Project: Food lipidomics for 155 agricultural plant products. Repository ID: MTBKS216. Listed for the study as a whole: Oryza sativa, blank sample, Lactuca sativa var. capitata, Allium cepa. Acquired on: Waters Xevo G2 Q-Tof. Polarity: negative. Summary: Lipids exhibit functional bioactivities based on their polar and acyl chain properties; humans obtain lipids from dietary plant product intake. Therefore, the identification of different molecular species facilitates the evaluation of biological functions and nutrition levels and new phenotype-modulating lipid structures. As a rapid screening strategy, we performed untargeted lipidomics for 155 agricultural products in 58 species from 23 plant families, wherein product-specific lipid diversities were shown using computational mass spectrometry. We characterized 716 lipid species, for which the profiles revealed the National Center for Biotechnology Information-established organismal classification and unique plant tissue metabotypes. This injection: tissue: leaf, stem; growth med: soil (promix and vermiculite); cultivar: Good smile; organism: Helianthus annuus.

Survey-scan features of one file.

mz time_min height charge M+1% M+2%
110.042 0.18 1.7e2 - - -
261.891 0.18 2.8e2 - - -
255.824 0.18 2.8e2 - - -
199.806 0.18 2.0e2 - - -
197.807 0.19 5.1e2 - - -
142.885 0.19 1.6e2 - - -
180.839 0.20 7.0e2 - - -
187.867 0.20 1.8e2 - - -
195.810 0.20 3.1e2 - - -
252.994 0.21 2.2e2 - - -
162.840 0.21 2.9e2 - - -
180.844 0.21 4.3e2 - - -
100.936 0.22 2.0e2 - - -
123.057 0.22 2.1e2 - - -
109.041 0.23 6.3e2 - - -
159.976 0.23 2.9e2 - - -
169.878 0.23 2.7e2 - - -
177.044 0.24 1.6e2 - - -
107.027 0.24 1.5e2 - - -
145.951 0.25 3.9e2 - - -
129.978 0.25 3.8e2 - - -
500.189 0.25 1.6e2 - - -
134.047 0.25 3.8e2 - - -
145.013 0.25 3.1e2 - - -
243.062 0.25 2.8e2 - - -
114.991 0.26 4.9e2 - - -
519.179 0.26 4.7e2 - - -
671.464 0.26 2.4e2 - - -
383.136 0.27 5.8e2 - - -
117.019 0.30 3.6e2 - - -
721.299 0.30 1.7e2 - - -
427.200 0.34 3.0e2 - - -
313.075 0.41 7.4e2 - - -
132.869 0.41 7.2e2 - - -
119.051 0.44 2.4e2 - - -
307.116 0.48 3.9e2 - - -
771.390 0.48 2.4e2 - - -
415.228 0.48 2.0e2 - - -
475.203 0.48 5.5e2 - - -
275.098 0.48 3.8e2 - - -
160.843 0.48 2.4e2 - - -
790.279 0.49 5.4e2 - - -
504.111 0.49 2.6e2 - - -
507.122 0.49 1.6e2 - - -
219.849 0.50 3.8e2 - - -
798.294 0.51 4.9e2 - - -
162.840 0.51 2.4e2 - - -
252.998 0.51 1.9e2 - - -
752.299 0.52 2.5e2 - - -
799.312 0.52 6.3e2 - - -
134.865 0.52 5.1e2 - - -
503.924 0.52 3.8e2 - - -
221.842 0.52 3.6e2 - - -
100.935 0.53 4.8e2 - - -
817.303 0.53 4.7e2 - - -
799.327 0.53 4.6e2 - - -
504.118 0.53 4.1e2 - - -
851.291 0.53 2.4e2 - - -
182.839 0.53 1.7e2 - - -
426.260 0.54 3.7e2 - - -
144.882 0.54 2.1e2 - - -
210.950 0.54 6.2e2 - - -
158.977 0.54 3.8e2 - - -
178.977 0.54 2.8e2 - - -
248.141 0.54 2.7e2 - - -
257.822 0.54 2.6e2 - - -
914.315 0.55 4.1e2 - - -
397.145 0.55 3.9e2 - - -
933.158 0.55 3.2e2 - - -
206.978 0.55 2.1e2 - - -
249.152 0.55 1.9e2 - - -
252.991 0.55 1.8e2 - - -
134.870 0.55 3.8e2 - - -
158.974 0.55 3.5e2 - - -
377.166 0.56 6.6e2 1 30 -
197.808 0.56 5.1e2 - - -
148.053 0.57 1.6e2 - - -
754.319 0.58 7.1e2 - - -
335.231 0.58 4.3e2 - - -
178.980 0.58 3.1e2 - - -
195.813 0.58 2.2e2 - - -
754.331 0.58 5.9e2 - - -
695.460 0.58 2.1e2 - - -
506.097 0.58 1.6e2 - - -
359.076 0.60 5.4e2 - - -
109.038 0.60 5.0e2 - - -
180.842 0.61 6.2e2 - - -
261.894 0.61 2.5e2 - - -
106.041 0.61 2.9e2 - - -
178.975 0.61 2.7e2 - - -
261.888 0.61 1.8e2 - - -
160.842 0.62 3.0e2 - - -
375.152 0.62 1.7e2 - - -
219.848 0.62 6.9e2 - - -
799.317 0.62 3.0e2 - - -
134.862 0.62 2.1e2 - - -
754.320 0.63 4.4e2 - - -
755.405 0.63 2.2e2 - - -
248.143 0.63 2.1e2 - - -
789.287 0.63 6.4e2 - - -
